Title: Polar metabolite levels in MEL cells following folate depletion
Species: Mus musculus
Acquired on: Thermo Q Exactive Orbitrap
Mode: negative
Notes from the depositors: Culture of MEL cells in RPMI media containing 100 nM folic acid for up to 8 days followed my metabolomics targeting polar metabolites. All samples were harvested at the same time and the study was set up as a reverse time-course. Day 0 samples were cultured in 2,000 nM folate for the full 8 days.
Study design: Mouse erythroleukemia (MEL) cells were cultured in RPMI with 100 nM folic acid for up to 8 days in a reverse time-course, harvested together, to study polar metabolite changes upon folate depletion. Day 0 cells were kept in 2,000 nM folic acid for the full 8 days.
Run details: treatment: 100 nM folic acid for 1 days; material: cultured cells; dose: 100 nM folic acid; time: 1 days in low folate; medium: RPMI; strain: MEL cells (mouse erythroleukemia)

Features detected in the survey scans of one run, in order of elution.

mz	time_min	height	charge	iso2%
220.179	12.61	2.7e4	-	-
82.030	12.61	2.4e4	-	-
278.999	12.65	7.8e4	-	-
190.932	12.65	6.4e4	-	-
210.973	12.65	5.5e4	-	-
174.947	12.65	5.1e4	-	-
288.950	12.65	5.1e4	-	-
242.962	12.65	3.6e4	-	-
191.036	12.65	3.3e4	-	-
72.993	12.65	2.9e4	-	-
93.035	12.65	2.5e4	-	-
500.973	12.67	4.6e4	-	-
429.022	12.69	8.4e4	-	-
253.003	12.69	5.4e4	-	-
385.064	12.69	5.2e4	-	-
297.154	12.69	5.0e4	-	-
107.934	12.69	4.1e4	-	-
368.057	12.69	3.8e4	-	-
133.087	12.69	2.9e4	-	-
86.025	12.69	2.8e4	-	-
288.353	12.69	2.7e4	-	-
247.010	12.73	3.2e5	-	-
177.029	12.73	8.3e4	-	-
189.005	12.73	7.5e4	-	-
422.089	12.73	4.9e4	-	-
191.108	12.73	3.8e4	-	-
157.051	12.73	2.9e4	-	-
177.041	12.73	2.6e4	-	-
367.053	12.77	2.6e5	-	-
410.916	12.77	1.2e5	-	-
175.033	12.77	5.8e4	-	-
336.900	12.77	4.8e4	-	-
125.025	12.77	4.8e4	-	-
410.928	12.77	4.1e4	-	-
132.868	12.77	3.7e4	-	-
248.974	12.77	2.5e4	-	-
364.987	12.77	2.4e4	-	-
314.887	12.77	2.3e4	-	-
388.946	12.81	4.9e5	-	-
85.030	12.81	3.3e5	-	-
191.030	12.81	9.3e4	-	-
252.054	12.81	4.7e4	-	-
175.032	12.81	4.3e4	-	-
94.984	12.81	3.6e4	-	-
219.052	12.81	3.5e4	-	-
131.024	12.81	3.3e4	-	-
99.020	12.81	3.1e4	-	-
173.046	12.81	2.8e4	-	-
275.987	12.81	2.8e4	-	-
248.014	12.81	2.6e4	-	-
349.043	12.85	3.7e5	1	-
276.984	12.85	1.3e5	-	-
297.884	12.85	9.3e4	-	-
73.030	12.85	5.8e4	-	-
191.012	12.85	4.8e4	-	-
116.935	12.85	2.3e4	-	-
295.886	12.89	1.4e5	-	-
154.966	12.89	8.2e4	-	-
354.961	12.89	7.8e4	-	-
169.088	12.89	3.1e4	-	-
299.881	12.89	2.4e4	-	-
99.009	12.92	2.7e5	-	-
123.902	12.92	2.5e5	-	-
153.997	12.92	2.1e5	-	-
338.050	12.92	1.5e5	-	-
351.058	12.92	1.2e5	-	-
288.918	12.92	3.9e4	-	-
458.904	12.92	3.7e4	-	-
82.030	12.92	2.8e4	-	-
194.940	12.92	2.3e4	-	-
226.182	12.92	2.3e4	-	-
244.906	12.92	2.3e4	-	-
304.062	12.96	5.4e5	1	-
286.920	12.96	1.1e5	-	-
106.996	12.96	7.4e4	-	-
307.081	12.96	3.8e4	-	-
123.999	12.96	3.7e4	-	-
207.013	12.96	3.5e4	-	-
210.932	12.96	2.3e4	-	-
150.939	12.96	2.3e4	-	-
96.978	13.00	1.8e5	-	-
78.959	13.00	9.0e4	-	-
148.034	13.00	3.9e4	-	-
262.908	13.00	2.8e4	-	-
546.953	13.03	1.4e5	-	-
356.977	13.03	6.7e4	-	-
152.989	13.03	5.1e4	-	-
189.041	13.03	2.6e4	-	-
337.042	13.03	2.6e4	-	-
278.003	13.03	2.3e4	-	-
524.984	13.05	2.4e5	1	-
272.973	13.05	7.9e4	-	-
261.988	13.05	3.7e4	-	-
383.048	13.05	3.5e4	-	-
191.032	13.05	2.5e4	-	-
191.011	13.08	5.5e4	-	-
370.022	13.08	3.8e4	-	-
601.011	13.08	3.4e4	-	-
376.101	13.08	2.7e4	-	-
105.020	13.10	2.8e5	-	-
154.999	13.10	3.0e4	-	-
164.984	13.10	3.0e4	-	-
579.030	13.13	4.5e5	1	6
117.020	13.13	3.5e5	-	-
440.073	13.13	7.1e4	-	-
547.956	13.13	4.6e4	-	-
289.011	13.13	3.8e4	-	-
176.936	13.13	3.6e4	-	-
540.958	13.13	3.6e4	-	-
389.987	13.13	3.0e4	-	-
85.013	13.13	2.7e4	-	-
155.072	13.13	2.7e4	-	-
205.036	13.13	2.7e4	-	-
295.997	13.13	2.6e4	-	-
116.983	13.15	3.7e5	-	-
559.933	13.15	2.4e5	1	-
78.959	13.15	2.0e5	-	-
362.052	13.15	1.7e5	1	-
565.935	13.15	1.6e5	1	18
220.505	13.15	1.3e5	-	-
532.969	13.15	1.2e5	2	-
581.914	13.15	1.1e5	-	-
551.945	13.15	5.3e4	-	-
562.935	13.15	5.1e4	-	-
463.988	13.15	5.0e4	-	-
158.994	13.15	4.4e4	-	-
260.489	13.15	3.6e4	-	-
544.457	13.15	3.5e4	-	-
118.999	13.15	3.3e4	-	-
229.012	13.15	3.1e4	-	-
501.218	13.15	3.0e4	-	-
244.047	13.15	2.9e4	-	-
158.925	13.15	2.7e4	-	-
231.015	13.15	2.7e4	-	-
219.533	13.15	2.6e4	-	-
212.003	13.15	2.4e4	-	-
272.472	13.18	1.7e5	-	-
554.949	13.18	5.0e4	1	-
279.462	13.18	4.1e4	-	-
603.896	13.18	3.7e4	-	-
603.976	13.18	2.2e4	-	-
498.511	13.20	2.5e4	-	-
323.063	13.20	2.4e4	-	-
125.900	13.23	6.0e4	-	-
361.043	13.23	5.5e4	-	-
136.965	13.23	5.4e4	-	-
154.976	13.23	4.5e4	-	-
94.978	13.23	3.4e4	-	-
587.917	13.23	3.3e4	-	-
240.054	13.23	2.9e4	-	-
166.015	13.23	2.6e4	-	-
199.098	13.23	2.5e4	-	-
101.025	13.25	3.6e5	-	-
174.017	13.25	3.4e5	-	-
265.149	13.25	6.9e4	-	-
163.062	13.25	3.8e4	-	-
257.968	13.25	2.7e4	-	-
641.934	13.25	2.2e4	-	-
475.050	13.28	1.0e5	1	-
386.930	13.28	4.1e4	-	-
497.032	13.28	2.9e4	-	-
162.894	13.28	2.6e4	-	-
170.997	13.30	5.9e4	-	-
349.043	13.33	4.8e5	1	-
240.871	13.33	6.1e4	-	-
238.871	13.33	4.3e4	-	-
237.872	13.33	4.0e4	-	-
234.873	13.33	3.1e4	-	-
239.872	13.33	2.6e4	-	-
160.893	13.33	2.5e4	-	-
259.468	13.35	2.9e4	-	-
235.171	13.35	2.6e4	-	-
175.015	13.35	2.5e4	-	-
497.974	13.38	3.5e4	-	-
233.155	13.40	3.3e4	-	-
136.965	13.43	2.7e5	-	-
168.013	13.43	4.3e4	-	-
312.997	13.43	3.7e4	-	-
314.909	13.43	2.9e4	-	-
336.879	13.43	2.4e4	-	-
125.900	13.45	6.1e4	-	-
142.999	13.48	8.6e4	-	-
78.959	13.50	5.2e4	-	-
296.884	13.50	3.0e4	-	-
94.984	13.53	3.2e4	-	-
194.940	13.53	2.8e4	-	-
111.009	13.55	4.0e5	-	-
172.918	13.55	2.2e4	-	-
366.516	13.58	2.7e4	-	-
105.020	13.60	2.5e5	-	-
94.993	13.63	2.5e5	-	-
347.027	13.63	8.8e4	1	-
134.865	13.63	8.2e4	-	-
377.501	13.63	2.8e4	-	-
132.868	13.65	1.3e5	-	-
110.025	13.70	2.7e5	-	-
145.099	13.70	1.1e5	-	-
136.864	13.70	3.3e4	-	-
105.020	13.73	2.4e5	-	-
559.950	13.73	3.3e4	-	-
101.025	13.75	3.1e5	-	-
153.113	13.75	2.1e5	-	-
279.471	13.75	6.5e4	2	-
537.980	13.75	5.6e4	-	-
154.051	13.75	2.4e4	-	-
144.031	13.78	2.5e4	-	-
136.965	13.80	4.0e4	-	-
294.905	13.80	2.4e4	-	-
254.016	13.83	3.6e5	1	-
226.997	13.83	1.2e5	-	-
208.935	13.83	1.0e5	-	-
228.994	13.83	4.3e4	-	-
229.959	13.83	3.5e4	-	-
125.900	13.85	7.2e4	-	-
238.021	13.85	4.7e4	-	-
210.932	13.85	3.8e4	-	-
101.025	13.88	2.7e5	-	-
204.914	13.88	6.0e4	-	-
197.959	13.88	4.2e4	-	-
209.010	13.88	3.4e4	-	-
516.969	13.88	3.2e4	-	-
301.033	13.88	2.5e4	-	-
96.978	13.90	1.6e5	-	-
298.915	13.90	6.4e4	-	-
140.979	13.90	5.6e4	-	-
286.913	13.90	2.3e4	-	-
222.916	13.93	7.7e4	-	-
162.961	13.93	3.5e4	-	-
163.113	13.93	2.3e4	-	-
90.972	13.95	4.3e5	-	-
101.025	13.95	3.2e5	-	-
188.940	13.95	1.2e5	-	-
258.922	13.95	9.8e4	-	-
228.933	13.95	7.1e4	-	-
125.901	13.95	7.0e4	-	-
272.884	13.95	5.4e4	-	-
320.897	13.95	4.6e4	-	-
314.887	13.95	4.2e4	-	-
262.909	13.95	3.9e4	-	-
244.906	13.95	3.3e4	-	-
180.959	13.95	3.0e4	-	-
206.951	13.98	3.1e4	-	-
246.931	14.00	2.5e4	-	-
101.025	14.05	3.2e5	-	-
288.476	14.05	2.5e4	-	-
555.992	14.05	2.4e4	-	-
105.020	14.08	2.3e5	-	-
236.954	14.10	3.1e4	-	-
257.925	14.10	2.9e4	-	-
235.954	14.13	2.7e5	-	-
237.951	14.13	2.4e4	-	-
289.021	14.15	3.4e5	1	-
174.963	14.15	3.1e4	-	-
116.940	14.15	2.4e4	-	-
76.970	14.17	2.2e5	-	-
121.030	14.17	1.6e5	1	-
301.052	14.17	7.0e4	-	-
134.048	14.17	6.2e4	-	-
156.067	14.17	3.7e4	-	-
341.045	14.17	2.6e4	-	-
317.026	14.17	2.6e4	-	-
110.025	14.20	2.9e5	-	-
105.020	14.20	2.5e5	-	-
96.978	14.20	1.6e5	-	-
326.189	14.20	3.6e4	-	-
185.082	14.20	3.5e4	-	-
131.072	14.20	2.9e4	-	-
170.083	14.20	2.5e4	-	-
173.180	14.20	2.4e4	-	-
235.079	14.22	1.6e5	-	-
231.063	14.22	3.0e4	-	-
235.122	14.22	2.6e4	-	-
238.128	14.22	2.4e4	-	-
281.152	14.25	3.2e4	-	-
347.071	14.25	3.1e4	-	-
400.999	14.25	2.4e4	-	-
101.025	14.27	3.3e5	-	-
99.009	14.27	2.4e5	-	-
154.948	14.27	2.0e5	-	-
173.958	14.27	1.5e5	-	-
137.036	14.27	6.5e4	-	-
125.900	14.27	6.2e4	-	-
543.312	14.27	3.9e4	-	-
188.021	14.27	3.8e4	-	-
138.988	14.27	3.7e4	-	-
251.053	14.27	3.5e4	-	-
232.925	14.30	1.6e5	-	-
229.062	14.30	1.4e5	-	-
251.095	14.30	5.9e4	-	-
257.087	14.30	5.3e4	-	-
239.141	14.30	4.3e4	-	-
485.028	14.30	3.5e4	-	-
373.067	14.30	3.0e4	-	-
233.925	14.30	2.9e4	-	-
475.164	14.30	2.3e4	-	-
174.102	14.32	2.1e5	-	-
156.078	14.32	1.7e5	-	-
178.060	14.32	9.9e4	-	-
205.095	14.32	7.4e4	-	-
213.085	14.32	7.0e4	-	-
565.295	14.32	5.0e4	1	-
578.944	14.32	4.4e4	-	-
335.027	14.32	3.7e4	-	-
293.177	14.35	4.3e5	-	-
347.217	14.35	3.3e5	1	-
95.980	14.35	2.4e5	-	-
237.125	14.35	1.6e5	-	-
198.955	14.35	1.6e5	-	-
521.329	14.35	1.5e5	1	-
288.968	14.35	1.0e5	2	-
391.181	14.35	9.7e4	-	-
138.094	14.35	9.4e4	-	-
258.083	14.35	8.5e4	-	-
379.208	14.35	8.1e4	-	-
211.061	14.35	8.0e4	-	-
357.226	14.35	6.3e4	-	-
182.110	14.35	6.3e4	-	-
163.025	14.35	5.8e4	-	-
271.082	14.35	3.8e4	-	-
435.171	14.35	3.7e4	-	-
385.164	14.35	3.6e4	-	-
208.986	14.35	3.1e4	-	-
695.445	14.35	2.8e4	-	-
209.082	14.35	2.8e4	-	-
312.173	14.35	2.7e4	-	-
385.174	14.35	2.6e4	-	-
277.983	14.35	2.4e4	-	-
156.031	14.35	2.3e4	-	-
236.005	14.37	1.1e5	-	-
154.063	14.37	2.3e4	-	-
110.025	14.39	2.9e5	-	-
135.030	14.39	2.4e5	-	-
99.009	14.39	2.4e5	-	-
174.955	14.39	1.0e5	-	-
556.976	14.39	9.1e4	-	-
531.337	14.39	4.0e4	-	-
407.050	14.39	3.0e4	-	-
407.146	14.39	2.9e4	-	-
221.155	14.39	2.7e4	-	-
277.145	14.39	2.6e4	-	-
147.067	14.42	3.1e4	-	-
309.173	14.42	3.0e4	-	-
132.031	14.42	2.9e4	-	-
211.098	14.42	2.9e4	-	-
325.167	14.42	2.4e4	-	-
125.900	14.44	6.3e4	-	-
251.016	14.44	5.1e4	-	-
279.471	14.44	4.9e4	-	-
279.070	14.44	3.8e4	-	-
253.078	14.44	3.6e4	-	-
94.978	14.44	3.4e4	-	-
237.077	14.44	2.7e4	-	-
505.979	14.47	6.1e4	-	-
295.035	14.47	4.6e4	-	-
252.486	14.47	3.4e4	-	-
310.903	14.49	3.2e4	-	-
135.030	14.52	2.2e5	-	-
559.951	14.52	2.9e4	-	-
125.900	14.54	5.2e4	-	-
537.980	14.54	4.0e4	-	-
347.027	14.57	4.0e4	-	-
94.993	14.62	3.2e5	-	-
313.932	14.62	1.3e5	-	-
505.991	14.62	3.0e4	-	-
351.058	14.64	4.0e4	-	-
314.931	14.67	2.3e4	-	-
135.030	14.69	2.0e5	-	-
134.048	14.69	6.4e4	-	-
125.900	14.71	4.4e4	-	-
367.053	14.71	2.3e4	-	-
96.970	14.76	5.1e5	-	-
104.036	14.79	2.6e4	-	-
276.933	14.91	4.6e4	-	-
196.904	14.91	3.3e4	-	-
116.929	14.94	4.2e5	-	-
90.972	14.94	4.2e5	-	-
272.884	14.96	2.0e5	-	-
96.978	14.96	1.3e5	-	-
195.906	14.96	1.2e5	1	-
192.912	14.96	4.8e4	-	-
220.937	14.96	4.1e4	-	-
114.937	14.96	2.4e4	-	-
291.954	14.96	2.4e4	-	-
350.862	14.99	4.1e4	-	-
110.025	15.01	2.2e5	-	-
101.025	15.04	2.9e5	-	-
94.978	15.04	2.6e4	-	-
96.978	15.07	1.4e5	-	-
112.938	15.09	7.9e4	-	-
273.884	15.12	4.8e4	-	-
134.048	15.17	4.9e4	-	-
125.900	15.17	3.5e4	-	-
118.051	15.17	2.6e4	-	-
238.890	15.17	2.2e4	-	-
172.918	15.19	2.5e4	-	-
123.902	15.27	1.1e5	-	-
320.897	15.29	4.8e4	-	-
101.025	15.32	2.9e5	-	-
134.048	15.37	5.0e4	-	-
125.900	15.37	3.6e4	-	-
